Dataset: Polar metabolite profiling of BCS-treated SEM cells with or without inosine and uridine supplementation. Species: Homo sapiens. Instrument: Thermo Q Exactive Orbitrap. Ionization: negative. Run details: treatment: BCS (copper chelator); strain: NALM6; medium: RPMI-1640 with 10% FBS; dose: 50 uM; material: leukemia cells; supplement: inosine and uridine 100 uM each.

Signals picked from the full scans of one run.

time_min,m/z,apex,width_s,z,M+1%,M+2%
16.45,121.001,2.7e4,19,-,-,-
16.45,85.004,2.7e4,22,-,-,-
16.45,335.902,2.7e4,11,-,-,-
16.49,401.960,1.0e6,18,1,16,7
16.49,96.960,5.8e5,12,-,-,-
16.51,129.021,1.3e6,5,-,-,-
16.51,425.971,2.7e5,21,1,16,7
16.51,283.962,7.0e4,43,-,-,-
16.51,399.021,5.6e4,21,-,-,-
16.53,158.977,2.9e5,19,1,6,-
16.53,175.033,4.5e4,75,-,-,-
16.55,89.024,6.6e5,4,-,-,-
16.55,371.974,3.2e4,13,-,-,-
16.57,168.837,4.7e4,63,-,-,-
16.57,173.083,2.8e4,22,-,-,-
16.57,135.946,2.7e4,76,-,-,-
16.59,406.903,1.9e5,97,1,23,-
16.59,112.990,1.5e5,24,-,-,-
16.59,175.018,4.9e4,36,-,-,-
16.59,196.980,3.8e4,53,-,-,-
16.61,129.021,1.4e6,10,-,-,-
16.61,442.963,6.4e4,87,-,-,-
16.61,310.902,6.3e4,68,-,-,-
16.63,430.864,3.4e4,81,-,-,-
16.65,128.037,1.4e6,7,-,-,-
16.65,89.024,6.8e5,7,-,-,-
16.65,330.980,3.2e4,88,-,-,-
16.67,312.894,3.8e4,116,-,-,-
16.67,370.944,2.7e4,16,-,-,-
16.69,175.018,5.4e4,45,-,-,-
16.69,357.010,4.5e4,19,-,-,-
16.71,398.956,2.9e4,35,-,-,-
16.73,328.925,1.6e5,136,-,-,-
16.73,288.909,5.2e4,41,-,-,-
16.73,136.864,3.9e4,64,-,-,-
16.73,222.983,2.8e4,46,-,-,-
16.75,96.960,5.2e5,34,-,-,-
16.75,80.965,4.4e5,19,-,-,-
16.75,174.963,3.9e4,62,-,-,-
16.75,197.997,3.8e4,33,-,-,-
16.75,366.987,2.8e4,28,-,-,-
16.77,129.021,1.4e6,6,-,-,-
16.79,175.019,3.8e4,33,-,-,-
16.79,414.845,3.4e4,103,-,-,-
16.79,181.015,2.9e4,24,-,-,-
16.79,206.031,2.7e4,28,-,-,-
16.81,208.935,1.8e5,69,-,-,-
16.81,132.869,1.5e5,54,-,-,-
16.81,286.987,2.7e4,19,-,-,-
16.83,89.024,6.8e5,34,-,-,-
16.83,286.912,9.9e4,40,-,-,-
16.83,210.932,8.1e4,56,-,-,-
16.83,417.031,4.8e4,18,-,-,-
16.85,235.954,3.5e4,42,-,-,-
16.85,111.030,3.2e4,33,-,-,-
16.87,226.182,2.7e4,51,-,-,-
16.89,129.021,1.4e6,13,-,-,-
16.89,226.997,4.0e5,65,1,8,37
16.89,134.866,9.2e4,44,-,-,-
16.89,313.931,5.0e4,29,-,-,-
16.89,380.047,3.0e4,30,-,-,-
16.91,76.970,4.0e5,326,-,-,-
16.91,254.016,9.1e4,38,-,-,-
16.95,128.037,1.3e6,15,-,-,-
16.97,197.997,3.6e4,8,-,-,-
16.97,259.046,2.7e4,30,-,-,-
17.01,101.036,2.8e4,42,-,-,-
17.03,80.965,4.7e5,12,-,-,-
17.03,112.990,1.5e5,19,-,-,-
17.03,398.956,2.7e4,10,-,-,-
17.05,233.925,4.9e4,48,-,-,-
17.07,138.021,4.3e5,7,-,-,-
17.11,295.885,5.6e4,40,-,-,-
17.13,100.986,2.5e5,116,-,-,-
17.15,128.037,1.3e6,10,-,-,-
17.19,197.997,4.1e4,22,-,-,-
17.32,100.986,3.8e5,10,-,-,-
17.36,99.009,4.0e5,9,-,-,-
17.42,100.986,4.0e5,6,-,-,-
